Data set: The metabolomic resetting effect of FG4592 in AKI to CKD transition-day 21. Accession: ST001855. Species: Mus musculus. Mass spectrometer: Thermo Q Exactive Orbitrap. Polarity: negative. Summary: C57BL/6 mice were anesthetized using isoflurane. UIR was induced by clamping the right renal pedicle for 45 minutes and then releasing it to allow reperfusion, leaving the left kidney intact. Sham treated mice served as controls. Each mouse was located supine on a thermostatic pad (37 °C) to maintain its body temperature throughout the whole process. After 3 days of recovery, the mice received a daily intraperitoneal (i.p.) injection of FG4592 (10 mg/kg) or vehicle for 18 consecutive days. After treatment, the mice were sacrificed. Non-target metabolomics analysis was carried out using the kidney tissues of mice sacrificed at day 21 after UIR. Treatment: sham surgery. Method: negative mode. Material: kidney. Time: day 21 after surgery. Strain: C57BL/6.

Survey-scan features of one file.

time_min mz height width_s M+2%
5.45 116.919 4.4e4 8 -
5.45 217.029 4.2e4 6 -
5.45 231.932 4.1e4 8 -
5.45 363.082 3.9e4 5 -
5.45 132.922 3.9e4 6 -
5.45 206.996 3.8e4 7 -
5.45 284.126 3.7e4 5 -
5.45 114.933 3.3e4 33 -
5.45 413.104 3.2e4 3 -
5.45 282.972 3.2e4 5 -
5.45 336.063 3.0e4 5 -
5.45 365.002 3.0e4 7 -
5.45 290.985 3.0e4 7 -
5.45 313.998 2.9e4 9 -
5.45 346.040 2.8e4 10 -
5.45 343.995 2.6e4 31 -
5.45 227.103 2.6e4 30 -
5.46 130.050 2.0e5 72 -
5.46 201.113 1.8e5 19 -
5.46 164.065 1.5e5 6 -
5.46 199.097 5.4e4 24 -
5.46 235.953 5.4e4 9 -
5.46 164.080 4.5e4 8 -
5.46 157.930 3.6e4 23 -
5.46 269.015 3.3e4 7 -
5.46 344.136 3.0e4 4 -
5.47 174.022 6.8e4 9 -
5.47 202.054 5.9e4 6 -
5.47 176.057 4.8e4 11 -
5.47 150.041 2.8e4 3 -
5.48 191.082 4.5e4 4 -
5.48 362.018 2.5e4 5 -
5.49 319.045 2.7e4 2 -
5.50 346.064 3.6e4 3 -
5.50 284.066 3.4e4 3 -
5.50 309.065 3.0e4 2 -
5.50 382.994 2.5e4 2 -
5.50 296.100 1.1e5 4 -
5.50 301.093 1.0e5 10 -
5.50 367.030 5.0e4 3 -
5.50 365.093 4.5e4 9 -
5.51 347.099 6.2e5 9 3
5.51 300.182 1.0e5 3 -
5.51 385.055 5.3e4 4 -
5.52 137.023 2.7e5 7 -
5.52 384.016 3.4e4 4 -
5.52 264.001 6.1e4 5 -
5.52 167.070 3.4e4 8 -
5.52 150.041 2.9e4 69 -
5.53 215.936 2.9e4 23 -
5.53 118.926 2.5e4 34 -
5.53 349.151 5.0e4 9 -
5.54 145.050 1.3e5 45 -
5.54 232.028 6.9e4 5 -
5.54 233.087 2.7e4 11 -
5.54 263.024 6.4e4 12 -
5.55 281.108 1.3e5 11 -
5.55 436.173 7.8e4 6 -
5.55 263.098 2.8e5 12 -
5.55 188.002 7.1e4 8 -
5.56 124.039 3.0e5 16 -
5.56 273.892 1.6e5 20 -
5.56 237.871 2.7e4 18 -
5.57 213.879 6.1e4 29 -
5.57 240.871 3.4e4 29 -
5.57 283.104 2.8e4 20 -
5.58 199.006 5.0e4 8 -
5.58 374.088 3.9e4 3 -
5.58 209.045 2.7e4 6 -
5.58 293.055 9.6e4 3 -
5.58 295.052 3.6e4 3 -
5.58 295.017 2.5e4 5 -
5.59 341.085 4.5e4 3 -
5.59 221.093 2.8e4 8 -
5.61 300.182 8.4e4 4 -
5.61 255.881 6.0e4 16 -
5.62 288.937 4.2e4 25 -
5.63 204.030 2.0e5 6 -
5.63 233.012 1.4e5 8 -
5.63 296.101 2.0e5 6 -
5.63 90.026 1.1e5 362 -
5.63 292.120 3.0e4 5 -
5.64 195.905 1.5e5 29 -
5.64 324.073 2.7e4 4 -
5.65 272.884 9.9e4 16 -
5.65 327.095 3.2e4 3 -
5.66 222.077 6.0e4 8 -
5.66 210.026 4.7e4 6 -
5.66 196.903 4.2e4 19 -
5.66 134.864 3.0e4 22 -
5.67 177.902 6.6e4 21 -
5.67 277.120 3.9e4 13 -
5.67 244.029 1.4e5 7 -
5.67 436.173 7.8e4 4 -
5.67 200.092 3.8e4 29 -
5.67 332.126 3.1e4 7 -
5.68 274.892 3.4e4 17 -
5.68 281.089 2.9e4 4 -
5.69 144.915 5.4e4 26 -
5.69 132.867 4.6e4 24 -
5.72 204.981 1.1e5 7 -
5.72 411.128 7.9e4 6 -
5.72 235.072 2.6e4 6 -
5.73 326.125 3.5e5 6 -
5.73 134.060 3.1e5 3 -
5.73 137.023 2.6e5 9 -
5.73 176.057 4.2e4 13 -
5.73 327.042 3.7e4 6 -
5.73 353.172 2.8e4 5 -
5.73 297.104 2.7e4 8 -
5.75 190.050 1.1e5 6 -
5.75 187.905 3.3e4 21 -
5.75 170.832 2.7e4 17 -
5.77 287.089 5.0e5 6 -
5.77 241.083 4.5e5 6 -
5.77 304.079 2.1e5 6 -
5.77 325.045 9.8e4 6 -
5.77 82.953 8.6e4 31 -
5.77 208.065 6.4e4 5 -
5.78 122.023 4.7e5 17 -
5.78 142.050 3.0e5 103 -
5.78 116.034 2.2e5 52 -
5.78 420.142 1.7e5 4 -
5.78 219.077 6.4e4 8 -
5.78 352.017 5.6e4 6 -
5.78 357.110 3.9e4 5 -
5.78 783.853 3.1e4 5 -
5.79 277.977 3.6e5 5 5
5.79 248.096 1.1e5 6 -
5.79 179.047 6.6e4 5 -
5.79 246.039 6.1e4 7 -
5.79 292.032 5.1e4 5 -
5.79 175.984 4.5e4 5 -
5.79 202.995 4.3e4 5 -
5.79 84.950 3.9e4 31 -
5.79 356.962 3.0e4 5 -
5.79 214.027 2.8e4 5 -
5.79 394.100 2.7e4 5 -
5.80 445.149 3.8e5 5 -
5.80 121.028 3.0e5 9 -
5.80 218.997 1.0e5 5 -
5.80 377.110 9.0e4 5 -
5.80 367.081 4.9e4 5 -
5.80 308.009 3.9e4 5 -
5.80 148.039 3.9e4 7 -
5.80 401.157 3.3e4 5 -
5.80 132.044 2.8e4 5 -
5.80 387.167 2.7e4 8 -
5.82 279.996 2.5e5 5 8
5.82 349.012 1.7e5 6 -
5.82 308.078 7.8e4 6 -
5.82 352.048 3.2e4 5 -
5.82 430.156 2.7e4 6 -
5.82 110.035 2.6e4 8 -
5.83 112.984 4.8e5 67 -
5.83 329.086 4.4e5 5 -
5.83 266.090 4.3e5 6 -
5.83 541.173 1.3e5 5 -
5.83 350.051 1.1e5 5 -
5.83 393.003 1.0e5 6 -
5.83 366.015 1.0e5 5 -
5.83 180.033 4.8e4 16 -
5.83 232.028 3.9e4 5 -
5.83 253.072 3.1e4 5 -
5.83 540.177 2.9e4 4 -
5.83 273.092 2.9e4 12 -
5.84 236.093 1.3e5 6 -
5.84 284.089 6.3e4 5 -
5.85 396.127 5.2e5 5 7
5.85 233.012 3.1e5 5 -
5.85 138.055 2.9e5 6 -
5.85 222.026 2.6e5 5 -
5.85 590.048 1.4e5 3 -
5.85 592.045 1.4e5 4 -
5.85 165.066 3.8e4 12 -
5.85 206.082 3.6e4 7 -
5.85 359.110 2.9e4 4 -
5.85 278.104 2.7e4 4 -
5.87 124.039 2.8e5 3 -
5.87 404.194 3.9e4 7 -
5.87 622.069 2.6e4 4 -
5.88 186.113 1.8e5 8 -
5.88 92.672 4.3e4 3 -
5.90 421.184 1.2e5 6 -
5.90 496.916 7.2e4 8 -
5.90 307.124 5.9e4 8 -
5.90 260.151 3.6e5 5 -
5.90 410.906 1.2e5 6 -
5.90 409.867 9.8e4 6 -
5.90 249.008 9.3e4 5 -
5.90 584.109 4.6e4 3 -
5.90 425.875 4.5e4 6 -
5.90 212.092 3.1e4 7 -
5.90 82.952 3.0e4 2 -
5.90 324.922 3.0e4 5 -
5.90 110.939 2.8e4 4 -
5.92 324.928 8.9e4 5 -
5.92 392.935 6.7e4 5 -
5.92 586.106 3.4e4 3 -
5.92 422.876 3.3e5 6 97
5.92 360.924 2.0e5 5 53
5.92 389.940 1.4e5 6 -
5.92 426.870 1.2e5 5 22
5.92 324.932 8.6e4 5 -
5.92 290.968 8.1e4 5 -
5.92 221.093 4.0e4 4 -
5.92 194.924 3.9e4 137 -
5.92 670.888 3.1e4 4 -
5.92 436.931 3.1e4 6 -
5.92 81.237 3.0e4 5 -
5.92 152.045 3.0e4 6 -
5.92 672.884 2.8e4 3 -
5.92 324.973 2.8e4 5 -
5.93 124.039 2.9e5 2 -
5.93 358.927 1.7e5 6 -
5.93 151.050 9.9e4 7 -
5.93 449.863 6.5e4 6 -
5.93 324.968 6.4e4 5 -
5.93 390.938 6.3e4 5 -
5.93 656.893 5.6e4 4 -
5.93 525.976 3.8e4 4 -
5.94 385.946 4.8e5 6 85
5.94 408.909 2.5e5 6 -
5.94 406.912 1.9e5 6 -
5.94 292.120 4.1e4 4 -
5.94 452.909 3.1e4 5 -
5.94 412.903 2.9e4 5 -
5.94 454.906 2.8e4 6 -
5.95 220.061 2.9e5 5 -
5.95 405.873 2.7e5 6 91
5.95 137.023 2.7e5 2 -
5.95 249.063 8.2e4 4 -
5.95 498.913 8.2e4 8 -
5.95 451.860 5.7e4 7 -
5.95 225.113 5.0e4 12 -
5.95 527.973 4.7e4 3 -
5.95 438.928 3.7e4 7 -
5.95 156.936 3.3e4 8 -
5.95 239.997 3.0e4 4 -
5.95 172.097 5.2e5 3 -
5.95 195.041 6.0e4 5 -
5.95 194.910 4.5e4 7 -
5.95 586.267 3.1e4 4 -
5.96 192.913 7.3e4 5 -
5.97 202.017 3.0e5 4 6
5.97 495.120 8.0e4 5 -
5.97 172.097 6.0e5 3 -
5.97 87.007 4.7e5 13 -
5.97 241.119 5.7e4 6 -
5.97 90.932 4.2e4 76 -
5.97 348.087 4.0e4 5 -
5.97 336.073 2.8e4 3 -
5.98 122.023 4.8e5 14 -
5.98 137.023 2.7e5 8 -
5.98 190.050 3.1e4 6 -
5.99 363.167 3.6e4 5 -
5.99 168.835 2.7e4 18 -
6.01 144.044 6.5e5 5 -
6.01 233.012 3.8e5 4 6
6.01 170.832 3.9e4 9 -
6.01 335.136 2.8e4 12 -
6.01 229.156 3.7e4 4 -
6.01 287.961 2.8e4 3 -
6.02 324.073 1.3e5 4 -
6.02 252.088 1.2e5 4 -
6.03 132.867 1.4e5 6 -
6.03 136.862 4.5e4 6 -
6.03 267.088 3.0e4 7 -
6.05 436.122 3.4e4 3 -
6.05 415.173 2.5e4 5 -
6.06 782.137 9.6e4 4 -
6.06 134.864 7.2e4 6 -
6.06 222.077 5.5e4 5 -
6.06 409.103 3.4e4 3 -
6.06 387.142 3.0e4 4 -
6.06 214.108 4.6e4 11 -
6.07 271.076 1.3e5 4 -
6.08 293.115 2.8e4 5 -
6.09 164.071 4.9e5 92 -
6.09 143.914 4.4e5 10 -
6.09 201.113 2.9e5 6 -
6.09 131.034 2.3e5 16 -
6.09 273.892 1.6e5 21 -
6.09 153.022 9.3e4 5 -
6.09 146.922 9.3e4 134 -
6.09 261.008 8.8e4 4 -
6.10 124.039 3.2e5 22 -
6.10 806.135 7.1e4 4 -
6.10 195.913 4.3e4 21 -
6.10 263.068 3.8e4 3 -
6.11 217.017 4.1e5 4 -
6.11 134.894 3.8e5 4 -
6.11 852.128 3.4e4 3 -
6.11 87.130 1.1e5 3 -
6.11 87.128 5.7e4 3 -
6.11 421.184 5.5e4 7 -
6.11 464.189 3.6e4 4 -
6.11 87.241 3.0e4 2 -
6.11 868.105 2.7e4 3 -
6.11 369.134 2.7e4 3 -
6.11 237.871 2.7e4 19 -
6.14 424.123 3.4e5 4 8
6.14 208.061 1.5e5 6 -
6.14 310.116 1.2e5 3 -
6.14 109.028 4.0e4 11 -
6.15 258.135 2.6e4 3 -
6.16 266.079 1.1e5 4 -
6.16 261.088 6.0e4 17 -
6.17 229.156 2.8e4 6 -
6.18 190.928 4.5e4 189 -
6.18 274.892 3.8e4 15 -
6.18 227.104 3.4e4 6 -
6.18 192.928 9.1e4 144 -
6.18 177.902 7.2e4 15 -
6.18 184.097 6.7e4 5 -
6.18 255.881 5.6e4 15 -
6.18 213.113 5.0e4 17 -
6.18 226.108 2.9e4 4 -
6.19 288.937 3.7e4 21 -
6.20 143.914 4.8e5 14 -
6.20 149.993 4.2e5 35 -
6.20 359.126 7.5e4 6 -
6.20 226.966 2.9e4 20 -
6.20 256.029 2.8e4 3 -
6.20 238.870 2.6e4 20 -
6.21 170.081 6.4e5 4 -
6.21 292.123 1.1e5 5 -
6.21 204.923 5.8e4 6 -
6.21 206.920 5.5e4 5 -
6.21 238.076 4.2e4 3 -
6.21 148.918 4.2e4 104 -
6.21 215.877 3.2e4 14 -
6.22 253.120 2.0e5 3 -
6.22 285.056 3.2e4 4 -
6.22 312.194 2.9e4 3 -
6.24 319.140 4.2e5 4 -
6.24 164.034 8.7e4 59 -
6.24 261.979 2.9e4 9 -
6.24 120.011 2.6e4 6 -
6.27 421.184 2.4e5 4 -
6.28 272.061 4.9e4 4 -
6.28 358.199 4.4e4 4 -
6.28 192.052 3.0e4 3 -
6.28 252.037 9.0e4 3 -
6.28 270.135 4.8e4 6 -
6.29 243.135 3.2e4 6 -
6.30 195.051 2.1e5 5 -
6.30 247.028 1.9e5 4 -
6.30 443.168 1.3e5 3 -
6.30 227.140 1.2e5 19 -
6.30 254.104 1.2e5 3 -
6.30 274.040 5.7e4 4 -
6.30 269.015 5.0e4 5 -
6.30 239.059 4.3e4 3 -
6.30 288.061 4.2e4 3 -
6.30 188.038 3.9e4 3 -
6.30 445.129 3.8e4 3 -
6.30 404.106 3.4e4 5 -
6.30 132.029 3.3e4 29 -
6.30 145.013 3.1e4 8 -
6.30 286.006 2.9e4 3 -
6.30 284.162 2.7e4 5 -
6.31 407.173 2.6e5 3 -
6.31 271.071 2.2e5 4 -
6.31 116.049 2.0e5 3 -
6.31 429.155 2.0e5 3 -
6.31 250.072 1.8e5 4 -
6.31 259.018 1.7e5 3 -
6.31 303.009 1.4e5 3 -
6.31 317.064 9.9e4 5 -
6.31 204.080 9.4e4 4 -
6.31 249.088 9.1e4 4 -
6.31 133.013 8.5e4 8 -
6.31 142.065 8.3e4 4 -
6.31 175.024 8.3e4 6 -
6.31 333.041 7.5e4 5 -
6.31 633.233 7.2e4 3 -
6.31 261.042 6.7e4 4 -
6.31 649.211 5.9e4 3 -
6.31 475.148 5.3e4 4 -
6.31 377.087 4.9e4 5 -
6.31 351.014 4.9e4 5 -
6.31 212.092 4.8e4 4 -
6.31 159.092 4.5e4 3 -
6.31 667.184 4.3e4 3 -
6.31 377.048 4.3e4 3 -
6.31 491.127 4.3e4 3 -
6.31 188.056 3.8e4 5 -
6.31 343.995 3.6e4 10 -
6.31 214.108 3.5e4 6 -
6.31 438.138 3.2e4 3 -
6.31 287.045 3.2e4 5 -
6.31 169.086 2.8e4 36 -
6.31 187.941 2.8e4 9 -
6.33 265.105 6.2e4 4 -
6.33 238.085 5.9e4 4 -
6.33 231.932 5.4e4 6 -
6.33 414.142 3.7e4 3 -
6.33 394.100 2.9e4 4 -
6.33 179.046 6.2e4 4 -
